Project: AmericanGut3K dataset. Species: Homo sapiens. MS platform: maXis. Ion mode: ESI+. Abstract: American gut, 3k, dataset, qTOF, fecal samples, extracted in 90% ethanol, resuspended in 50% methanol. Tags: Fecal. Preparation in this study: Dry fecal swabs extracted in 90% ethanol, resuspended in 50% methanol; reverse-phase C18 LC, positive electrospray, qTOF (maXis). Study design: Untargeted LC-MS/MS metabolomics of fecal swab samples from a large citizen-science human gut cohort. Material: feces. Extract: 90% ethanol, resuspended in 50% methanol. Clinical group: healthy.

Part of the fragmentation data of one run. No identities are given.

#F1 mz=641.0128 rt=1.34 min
x <- c(212.9127, 246.9736, 258.8660, 274.9275, 316.9647, 373.9090, 579.3525, 594.0945, 602.0286, 603.0205, 621.9979, 622.0836, 633.1335, 637.9724, 638.2072, 641.0078)
RelativeIntensity <- c(15, 21, 18, 14, 16, 27, 21, 31, 18, 27, 16, 22, 17, 17, 18, 100)

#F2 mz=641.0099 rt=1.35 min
x <- c(246.9182, 306.8602, 316.9878, 318.9901, 327.9621, 328.9825, 348.9463, 393.9724, 439.9707, 455.9990, 466.8633, 479.9617, 482.6601, 521.0651, 541.9987, 547.9890, 554.8412, 562.0195, 595.8657, 602.0203, 603.0139, 605.7134, 641.0051)
RelativeIntensity <- c(7, 8, 10, 17, 8, 7, 11, 9, 6, 9, 9, 6, 6, 7, 8, 7, 9, 9, 6, 61, 10, 9, 100)

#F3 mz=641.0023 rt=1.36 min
x <- c(217.9039, 245.9753, 270.9231, 313.9399, 320.0694, 331.9431, 359.0433, 437.9840, 466.8658, 483.9567, 495.9707, 539.0164, 547.6966, 602.0332)
RelativeIntensity <- c(30, 18, 25, 25, 32, 42, 22, 39, 19, 40, 25, 24, 20, 100)

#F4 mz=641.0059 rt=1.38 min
x <- c(118.9252, 214.9522, 265.9469, 285.9567, 351.9572, 402.9920, 417.9672, 418.9947, 430.1053, 456.9872, 469.0087, 501.9911, 509.7218, 517.9512, 520.0070, 521.9955, 539.5991, 580.8794, 597.9100, 602.0214, 603.0219, 604.0201, 629.3672, 637.9895, 639.1060, 639.2700, 639.4930, 641.0045)
RelativeIntensity <- c(29, 22, 22, 17, 27, 17, 16, 17, 13, 22, 22, 20, 14, 17, 17, 20, 21, 28, 14, 100, 36, 13, 15, 13, 20, 15, 18, 64)

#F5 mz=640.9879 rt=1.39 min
x <- c(215.0994, 236.8851, 254.9233, 272.9700, 291.9283, 316.9385, 335.8356, 395.8504, 403.9891, 456.0061, 492.7842, 505.1061, 515.1015, 555.9506, 557.9126, 572.7075, 582.0086, 593.1415, 602.0130, 606.9617, 618.9894, 619.9449, 621.9642, 636.6331, 638.0102)
RelativeIntensity <- c(72, 79, 60, 42, 91, 100, 42, 44, 79, 40, 47, 44, 58, 65, 42, 63, 54, 49, 40, 51, 42, 60, 51, 40, 51)

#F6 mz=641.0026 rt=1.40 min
x <- c(217.0786, 248.9140, 250.9337, 288.0769, 332.9378, 339.2178, 395.9787, 413.9739, 434.8078, 438.0407, 438.6907, 518.0112, 541.9858, 568.1273, 574.8202, 583.0245, 602.0275, 602.2853, 620.8529, 641.0048)
RelativeIntensity <- c(18, 18, 30, 31, 19, 19, 22, 23, 27, 17, 20, 24, 18, 48, 20, 24, 100, 34, 33, 60)

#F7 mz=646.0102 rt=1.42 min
x <- c(216.0287, 319.0036, 339.1933, 351.9788, 415.7827, 475.5633, 582.7181, 622.0197, 643.7765, 643.9383, 644.0099, 646.0087)
RelativeIntensity <- c(4, 7, 4, 6, 3, 5, 3, 3, 3, 12, 100, 3)

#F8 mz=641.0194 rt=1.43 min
x <- c(182.0634, 211.0434, 265.9062, 266.9329, 311.9995, 314.9483, 316.0050, 453.9948, 495.8842, 501.9970, 508.1739, 517.4695, 536.0601, 540.9897, 557.1030, 578.7515, 580.9103, 591.9831, 595.1310, 596.6655, 598.8847, 601.6870, 601.9701, 602.0263, 603.0184, 610.1206, 619.9754, 641.0195)
RelativeIntensity <- c(57, 27, 38, 33, 50, 35, 60, 37, 43, 33, 40, 40, 58, 38, 35, 38, 30, 28, 32, 30, 27, 27, 50, 53, 40, 35, 37, 100)

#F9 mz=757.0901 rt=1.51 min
x <- c(136.0726, 174.1014, 245.9511, 296.9635, 329.9492, 376.9380, 403.8959, 452.8984, 522.9363, 546.6517, 591.9250, 594.1412, 601.9400, 622.0126, 643.9272, 644.0128, 645.0138, 646.0258, 658.1395, 677.9633, 693.9036, 714.7438, 719.4172, 719.9709, 733.9340)
RelativeIntensity <- c(16, 6, 5, 5, 8, 6, 4, 7, 5, 4, 4, 5, 6, 4, 7, 100, 16, 4, 4, 6, 6, 4, 4, 5, 7)

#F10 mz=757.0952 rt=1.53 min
x <- c(136.0779, 136.9352, 283.8174, 306.9959, 351.9591, 354.7016, 381.8647, 423.8218, 440.8247, 452.9732, 457.9901, 468.8975, 477.9839, 495.6940, 501.7916, 539.9872, 555.4009, 576.7494, 577.2048, 597.8057, 643.9399, 644.0098, 645.0210, 675.9916, 712.9035, 737.0068, 751.9136, 753.5441)
RelativeIntensity <- c(15, 8, 4, 5, 4, 6, 7, 5, 9, 5, 6, 7, 4, 4, 4, 5, 4, 4, 6, 5, 7, 100, 10, 5, 5, 4, 5, 4)

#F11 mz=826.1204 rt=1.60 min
x <- c(146.0626, 159.0945, 160.0815, 160.9963, 163.9465, 188.0723, 202.9687, 205.0939, 206.1008, 404.9901, 416.9684, 455.9777, 472.8071, 484.4544, 501.1859, 511.0420, 539.9949, 552.7674, 604.7855, 621.8477, 622.0298, 623.0186, 624.0433, 653.9286, 684.9351, 780.8128, 799.9028, 823.0051)
RelativeIntensity <- c(16, 9, 6, 9, 10, 21, 9, 14, 21, 6, 13, 7, 7, 12, 7, 7, 18, 6, 10, 14, 100, 6, 9, 7, 7, 7, 11, 6)

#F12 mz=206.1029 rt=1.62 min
x <- c(117.0741, 118.0663, 130.0644, 132.0816, 133.0484, 136.9526, 142.0660, 143.0732, 144.0838, 146.0623, 147.0701, 149.1338, 159.0909, 163.0029, 170.0598, 188.0723, 189.0758, 190.0799)
RelativeIntensity <- c(8, 8, 3, 8, 4, 3, 4, 10, 15, 45, 3, 7, 18, 4, 11, 100, 8, 3)

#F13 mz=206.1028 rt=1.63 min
x <- c(117.0597, 118.0686, 130.0618, 137.0004, 142.0677, 143.0736, 144.0815, 146.0613, 155.0649, 159.0917, 160.0947, 170.0624, 175.9785, 187.0901, 188.0700, 189.0755, 190.0779, 206.1013)
RelativeIntensity <- c(3, 21, 3, 3, 7, 10, 6, 59, 3, 16, 5, 23, 4, 3, 100, 25, 3, 7)

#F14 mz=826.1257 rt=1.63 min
x <- c(82.9464, 124.0019, 188.0439, 188.0728, 193.9999, 205.0984, 206.0946, 229.9170, 232.9181, 267.9423, 269.9426, 287.9417, 393.9695, 394.9053, 431.8566, 461.2778, 468.8936, 479.0807, 489.7946, 540.0021, 558.0111, 584.3693, 621.9262, 622.0255, 623.0269, 636.3962, 716.7930, 737.7578)
RelativeIntensity <- c(11, 9, 13, 29, 6, 46, 11, 7, 7, 10, 7, 6, 6, 6, 8, 8, 7, 8, 6, 24, 20, 10, 6, 100, 19, 8, 6, 7)

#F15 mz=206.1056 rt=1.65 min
x <- c(116.0631, 130.0699, 132.0831, 143.0722, 146.0614, 147.0657, 159.0948, 170.0635, 188.0712, 189.0760)
RelativeIntensity <- c(3, 3, 4, 6, 36, 4, 5, 6, 100, 14)

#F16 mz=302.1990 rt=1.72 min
x <- c(102.0714, 102.0911, 103.8555, 119.0368, 123.1195, 124.1271, 187.1093, 215.9002, 223.0611, 223.1036, 225.1680, 241.1464, 246.1352, 268.7608, 302.1979)
RelativeIntensity <- c(5, 27, 3, 4, 15, 4, 5, 4, 4, 5, 4, 3, 4, 7, 100)

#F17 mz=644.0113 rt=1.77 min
x <- c(212.9195, 223.0444, 288.9214, 297.0779, 370.2285, 388.8294, 414.9681, 426.7379, 449.8014, 456.0011, 463.5095, 496.9798, 499.9235, 513.3484, 519.0175, 540.0151, 541.9967, 565.1000, 579.4214, 588.8780, 601.9747, 602.0206, 603.0195, 619.9880, 640.9948, 642.0116, 642.1442, 644.0082)
RelativeIntensity <- c(5, 6, 4, 5, 7, 3, 3, 4, 5, 4, 4, 4, 4, 6, 4, 4, 4, 8, 5, 5, 4, 19, 10, 5, 8, 8, 3, 100)

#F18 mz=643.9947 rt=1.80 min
x <- c(172.9536, 196.9931, 212.9189, 213.1027, 219.8014, 245.9362, 357.0260, 375.9086, 399.9245, 415.9684, 455.9955, 464.0436, 485.0069, 508.1233, 522.0826, 529.0483, 530.5159, 535.8417, 576.7649, 592.7962, 601.9688, 602.0188, 622.0396, 641.0002, 641.0428, 641.5026, 641.9948, 642.3392)
RelativeIntensity <- c(15, 13, 13, 13, 15, 13, 13, 13, 24, 13, 13, 14, 13, 17, 27, 17, 20, 13, 15, 20, 15, 34, 13, 100, 40, 33, 13, 23)

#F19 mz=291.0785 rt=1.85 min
x <- c(76.0024, 133.0189, 143.9361, 150.9781, 177.0455, 181.0295, 208.9113, 213.0964, 218.8871, 221.0689, 222.9489, 227.2044, 231.0838, 232.0857, 245.0341, 245.0978, 246.0067, 247.0882, 247.9093, 269.0596, 270.0258, 289.0905, 291.0763)
RelativeIntensity <- c(12, 6, 6, 9, 9, 8, 8, 11, 7, 5, 6, 11, 11, 8, 6, 10, 8, 6, 11, 7, 6, 100, 30)

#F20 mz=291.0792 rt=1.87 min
x <- c(151.0251, 152.0575, 156.8900, 163.0270, 168.8669, 174.9038, 177.0447, 201.0171, 203.0258, 207.0501, 209.9696, 221.0680, 232.0911, 266.9266, 289.0880, 291.0810)
RelativeIntensity <- c(5, 8, 5, 6, 5, 7, 6, 5, 5, 5, 6, 11, 7, 6, 100, 46)

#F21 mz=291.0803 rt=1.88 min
x <- c(133.0142, 151.0299, 159.0349, 173.0689, 177.0237, 181.0398, 189.0458, 210.9644, 227.9599, 231.0918, 232.0838, 235.0529, 245.9319, 247.0871, 253.9802, 258.9499, 265.0983, 269.8425, 274.2167, 287.9385, 288.0297, 289.0935)
RelativeIntensity <- c(11, 4, 5, 3, 4, 4, 5, 6, 4, 10, 8, 4, 5, 5, 5, 9, 4, 7, 4, 3, 4, 100)

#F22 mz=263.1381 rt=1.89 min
x <- c(261.1309, 263.1367)
RelativeIntensity <- c(100, 20)

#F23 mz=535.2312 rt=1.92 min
x <- c(165.0516, 219.1352, 253.1134, 261.1316, 274.8458, 277.1191, 294.0062, 294.9923, 297.0515, 297.0948, 298.0944, 306.0422, 341.9671, 392.8238, 405.0717, 408.1682, 460.1212, 462.0250, 489.5768, 515.7885, 521.7753)
RelativeIntensity <- c(9, 9, 7, 27, 7, 8, 10, 6, 7, 100, 37, 9, 7, 6, 10, 9, 9, 11, 8, 9, 8)

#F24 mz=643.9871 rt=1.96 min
x <- c(188.9841, 227.1445, 227.9228, 230.9773, 237.0825, 268.8802, 312.9536, 323.1447, 331.9598, 339.2278, 393.0179, 441.1838, 447.9915, 456.0977, 462.5283, 509.5249, 519.0007, 540.0233, 562.0050, 582.0181, 583.0266, 602.0195, 602.0645, 637.5923, 639.9855, 641.0032, 641.9641, 642.4205)
RelativeIntensity <- c(19, 32, 20, 20, 22, 22, 26, 39, 20, 22, 25, 21, 19, 33, 27, 19, 26, 40, 25, 20, 21, 36, 33, 29, 36, 100, 39, 21)

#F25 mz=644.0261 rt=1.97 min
x <- c(115.0958, 133.0987, 191.0805, 246.9253, 288.9344, 288.9933, 290.0149, 308.7836, 314.9521, 316.9510, 328.2570, 331.8184, 332.9282, 346.3117, 355.9551, 373.9658, 455.9923, 457.9872, 519.0075, 525.0013, 543.9053, 558.7358, 575.5063, 602.0176, 619.9948, 640.5204, 640.9944, 641.5108)
RelativeIntensity <- c(27, 33, 33, 27, 23, 35, 33, 42, 28, 44, 51, 32, 28, 24, 24, 33, 90, 26, 26, 26, 24, 33, 47, 69, 38, 55, 100, 28)

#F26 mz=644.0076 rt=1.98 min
x <- c(130.0651, 208.9106, 258.0376, 345.1024, 353.1042, 366.8848, 390.3168, 455.9820, 464.4290, 469.1538, 483.0563, 484.7112, 507.0930, 519.0452, 540.0253, 559.5273, 559.7708, 588.7706, 602.0252, 603.0348, 606.8928, 622.0430, 641.0040, 641.4369, 641.5068, 641.9948, 642.0283, 644.0132)
RelativeIntensity <- c(5, 4, 3, 4, 5, 5, 4, 3, 4, 4, 3, 4, 4, 3, 6, 4, 4, 3, 11, 7, 4, 7, 16, 4, 8, 7, 4, 100)

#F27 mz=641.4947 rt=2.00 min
x <- c(127.0430, 216.8625, 268.9256, 286.9930, 290.9979, 329.1509, 330.1494, 333.1637, 336.9474, 351.0328, 353.9540, 371.9699, 374.8048, 422.9971, 430.1826, 436.0302, 437.1384, 439.7586, 439.7926, 489.2366, 505.6969, 510.9741, 521.4188, 528.9019, 562.0107, 602.0250, 605.0557, 641.4886)
RelativeIntensity <- c(29, 36, 26, 22, 22, 31, 22, 42, 22, 22, 46, 22, 25, 22, 22, 28, 26, 32, 31, 28, 31, 34, 34, 30, 54, 100, 24, 40)

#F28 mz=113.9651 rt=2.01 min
x <- c(79.0531, 91.0023, 97.0692, 100.9285, 100.9458, 108.9551, 113.9632)
RelativeIntensity <- c(27, 34, 52, 22, 73, 39, 100)

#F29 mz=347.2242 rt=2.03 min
x <- c(102.0927, 103.0926, 123.1149, 128.1098, 129.1016, 145.0456, 181.0954, 194.9341, 227.2079, 242.1020, 243.8416, 271.1697, 290.1579, 320.8373, 345.1376, 347.2197)
RelativeIntensity <- c(100, 28, 23, 25, 22, 23, 25, 20, 16, 30, 15, 32, 21, 18, 20, 64)

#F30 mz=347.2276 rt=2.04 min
x <- c(102.0914, 115.0949, 123.1157, 124.1236, 140.0035, 142.9381, 145.0528, 159.0116, 164.9291, 172.0816, 184.1644, 199.1700, 227.1566, 251.9078, 283.0281, 301.1288, 310.1543, 311.0985, 347.2274)
RelativeIntensity <- c(100, 12, 10, 18, 15, 15, 10, 14, 9, 12, 11, 11, 8, 12, 13, 17, 12, 13, 51)

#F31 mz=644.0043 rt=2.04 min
x <- c(90.9783, 228.9810, 233.0771, 244.0948, 246.1050, 308.0122, 331.3266, 361.0404, 371.9771, 373.9618, 380.1496, 486.9845, 510.0142, 511.8661, 517.9767, 533.0258, 536.1424, 560.2386, 582.0193, 595.9568, 602.0323, 622.0192, 625.1114, 641.0031, 641.1431, 641.2388, 641.9875, 644.0093)
RelativeIntensity <- c(6, 4, 4, 4, 4, 5, 5, 5, 4, 4, 3, 3, 3, 6, 3, 4, 6, 4, 4, 4, 16, 4, 4, 23, 3, 3, 3, 100)

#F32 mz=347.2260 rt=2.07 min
x <- c(84.0782, 101.0246, 102.0910, 123.1182, 145.0415, 177.0890, 193.0520, 198.1091, 242.0370, 242.9054, 327.1114, 345.1936, 347.2232)
RelativeIntensity <- c(9, 10, 100, 38, 11, 15, 10, 8, 15, 11, 7, 15, 56)

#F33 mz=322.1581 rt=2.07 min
x <- c(90.9503, 93.0742, 164.0735, 182.9983, 197.0503, 199.1170, 217.8601, 222.1127, 229.0138, 275.1532, 277.0118, 279.1077, 280.1808, 280.8645, 300.9110, 302.0160, 303.1417, 304.1415, 307.2494, 318.9317, 322.1548)
RelativeIntensity <- c(23, 24, 30, 32, 21, 30, 26, 19, 22, 19, 40, 51, 23, 24, 29, 27, 100, 24, 34, 27, 29)

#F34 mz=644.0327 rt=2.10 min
x <- c(246.9114, 285.9525, 291.9598, 293.0279, 311.9497, 317.1076, 331.9531, 337.0265, 383.1434, 393.9723, 397.9648, 418.9404, 435.9852, 455.9954, 520.0000, 528.2627, 537.9880, 540.0276, 543.1855, 562.0396, 562.8857, 582.0154, 602.0304, 603.0174, 622.0250, 623.0365, 626.2902, 641.0101)
RelativeIntensity <- c(20, 19, 26, 26, 18, 19, 25, 18, 17, 24, 33, 22, 18, 23, 54, 21, 27, 19, 24, 19, 23, 53, 93, 19, 63, 21, 22, 100)

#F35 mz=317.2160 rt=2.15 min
x <- c(84.0811, 115.0351, 128.1165, 144.0615, 145.0756, 158.9389, 159.0695, 173.1229, 174.9952, 175.1005, 176.0925, 177.0916, 202.0684, 208.1076, 214.8341, 216.1232, 217.1033, 229.9955, 258.8257, 260.1494, 268.0524, 273.0622, 274.9243, 275.0945, 277.1050, 280.1357, 284.9168, 317.2161)
RelativeIntensity <- c(6, 8, 7, 7, 5, 5, 8, 6, 4, 7, 7, 10, 6, 5, 5, 100, 8, 5, 9, 8, 9, 5, 6, 15, 5, 6, 5, 71)

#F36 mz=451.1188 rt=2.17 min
x <- c(84.0795, 145.0205, 148.0771, 177.0524, 200.0222, 202.9977, 220.0037, 223.0751, 234.0685, 244.0724, 263.1058, 309.8386, 322.9300, 327.0951, 331.1675, 369.3191, 406.8649, 407.1274, 445.0505, 449.1505, 451.1219)
RelativeIntensity <- c(5, 10, 6, 5, 6, 8, 4, 6, 6, 10, 7, 5, 7, 8, 7, 10, 5, 5, 8, 5, 100)

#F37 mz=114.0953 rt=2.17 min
x <- c(79.0545, 90.9487, 114.0915)
RelativeIntensity <- c(3, 12, 100)

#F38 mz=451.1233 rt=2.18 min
x <- c(78.9556, 144.0820, 156.0661, 195.0738, 251.1248, 253.0406, 263.8349, 293.1261, 330.6955, 331.1736, 349.0161, 353.1266, 359.2486, 373.1625, 378.0673, 381.0074, 437.8016, 448.1400, 451.1204)
RelativeIntensity <- c(6, 6, 7, 10, 9, 5, 8, 9, 9, 9, 6, 5, 7, 7, 6, 11, 7, 4, 100)

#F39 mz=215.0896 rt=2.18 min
x <- c(139.1126, 170.1226, 172.0188, 172.9763, 183.0363, 184.1244, 199.0333, 215.0893)
RelativeIntensity <- c(6, 5, 6, 10, 7, 22, 8, 100)

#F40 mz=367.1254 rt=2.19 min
x <- c(117.0911, 138.0536, 163.0309, 189.0437, 197.1230, 207.0587, 215.0520, 233.0803, 251.0813, 257.9587, 263.0237, 273.9913, 277.0951, 315.1631, 321.0817, 321.1230, 322.1257, 364.7260, 365.1015)
RelativeIntensity <- c(4, 4, 4, 5, 4, 13, 6, 4, 11, 3, 4, 3, 9, 3, 8, 100, 17, 6, 3)

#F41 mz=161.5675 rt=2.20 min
x <- c(112.0077, 117.0393, 121.9729, 124.9900, 126.0451, 139.0528, 139.9813, 145.0147, 147.0060, 148.0461)
RelativeIntensity <- c(13, 10, 13, 14, 39, 100, 9, 13, 9, 24)

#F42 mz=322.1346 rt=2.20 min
x <- c(261.1324, 262.1360, 277.0986, 319.1369, 320.1406)
RelativeIntensity <- c(7, 6, 3, 7, 100)

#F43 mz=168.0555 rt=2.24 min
x <- c(84.9579, 88.9908, 100.9439, 104.0302, 114.9650, 116.9616, 125.9862, 126.0464, 128.0402, 133.0205, 135.0492, 139.0530, 139.9844, 143.9963, 145.0152, 146.0428, 147.0309, 148.0571, 151.0945, 151.1111, 155.0518, 163.0292, 168.0553)
RelativeIntensity <- c(7, 2, 4, 4, 2, 2, 3, 15, 3, 4, 2, 24, 2, 2, 2, 5, 2, 14, 2, 2, 3, 4, 100)

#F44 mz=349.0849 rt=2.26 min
x <- c(88.9898, 115.0078, 125.9713, 127.0461, 143.0029, 168.0999, 171.9953, 177.0343, 189.0432, 217.0413, 219.0551, 221.0722, 229.9147, 239.1184, 250.2810, 250.9424, 251.0994, 261.0892, 285.9447, 291.0813, 295.9099, 296.0767, 296.8414, 327.1350, 331.9516, 339.6577, 347.1761, 349.0838)
RelativeIntensity <- c(6, 6, 4, 7, 7, 8, 5, 7, 6, 5, 8, 6, 6, 6, 7, 6, 7, 6, 6, 4, 6, 6, 4, 7, 5, 5, 13, 100)

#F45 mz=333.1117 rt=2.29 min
x <- c(93.0943, 116.9870, 124.0173, 132.0462, 133.1047, 196.0121, 215.0912, 215.1357, 217.1093, 232.9348, 233.0610, 259.0171, 274.0996, 275.1128, 276.0735, 276.1154, 287.1162, 303.1453, 315.2022, 318.3672, 320.0629, 331.2083, 333.1159)
RelativeIntensity <- c(2, 1, 1, 1, 2, 1, 2, 1, 1, 1, 1, 1, 1, 12, 1, 2, 1, 1, 1, 2, 1, 1, 100)

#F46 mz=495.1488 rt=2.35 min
x <- c(119.0865, 142.9359, 151.0398, 168.9783, 172.9572, 198.0865, 206.0436, 226.1099, 236.0719, 280.1241, 301.1031, 331.1761, 340.7000, 375.1667, 375.2081, 376.2051, 384.9980, 386.9591, 397.2333, 415.1337, 433.7622, 435.9606, 442.2283, 460.1818, 464.7841, 492.1319, 493.1696, 495.1493)
RelativeIntensity <- c(2, 5, 3, 2, 3, 2, 2, 2, 3, 2, 2, 2, 3, 2, 8, 3, 2, 2, 2, 3, 2, 2, 2, 2, 2, 2, 3, 100)

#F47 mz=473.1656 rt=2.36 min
x <- c(141.0541, 171.0883, 177.0747, 203.0918, 207.0832, 253.1800, 253.7535, 261.0678, 265.0645, 277.0614, 319.3220, 326.0135, 346.1723, 354.8982, 373.2464, 393.1593, 393.2106, 394.1834, 394.2113, 395.2112, 398.0574, 427.0757, 430.9543, 445.7349, 448.8273, 449.0603)
RelativeIntensity <- c(7, 5, 4, 6, 5, 6, 4, 4, 6, 6, 6, 5, 5, 5, 5, 9, 100, 5, 22, 12, 4, 5, 5, 8, 8, 5)

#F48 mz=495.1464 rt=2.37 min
x <- c(87.0429, 108.0417, 109.1030, 130.9679, 142.9368, 146.0012, 161.0629, 183.0807, 184.0790, 189.0927, 267.0200, 281.1009, 290.8651, 301.0642, 327.1380, 350.1921, 375.1957, 377.2065, 403.1794, 403.9389, 424.2592, 435.0613, 435.2695, 437.0345, 476.2661, 477.0671, 477.8295, 495.1475)
RelativeIntensity <- c(8, 17, 7, 7, 11, 8, 7, 100, 10, 7, 9, 8, 7, 8, 15, 8, 8, 7, 10, 6, 8, 7, 9, 9, 10, 10, 7, 99)

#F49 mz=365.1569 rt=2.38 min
x <- c(182.0800, 183.0766, 305.1617, 363.1645, 365.1575)
RelativeIntensity <- c(2, 3, 2, 48, 100)

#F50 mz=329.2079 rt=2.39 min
x <- c(87.0444, 89.0600, 90.0644, 133.0868, 134.0900, 177.1133, 178.1169, 221.1384, 239.1499, 283.1759, 327.2017, 329.2097)
RelativeIntensity <- c(4, 95, 7, 96, 13, 42, 6, 9, 8, 9, 100, 3)

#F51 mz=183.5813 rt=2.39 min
x <- c(95.0834, 97.9675, 98.9716, 100.9920, 113.9660, 115.9786, 117.0419, 120.0074, 124.9926, 126.0452, 139.0531, 140.0603, 143.0029, 145.0197, 148.0578, 152.0599, 154.1751, 159.9547, 161.0661, 163.0299, 163.0630, 166.9962, 181.0351)
RelativeIntensity <- c(3, 6, 5, 12, 3, 3, 5, 4, 3, 14, 62, 7, 9, 10, 16, 8, 4, 3, 100, 23, 4, 4, 4)
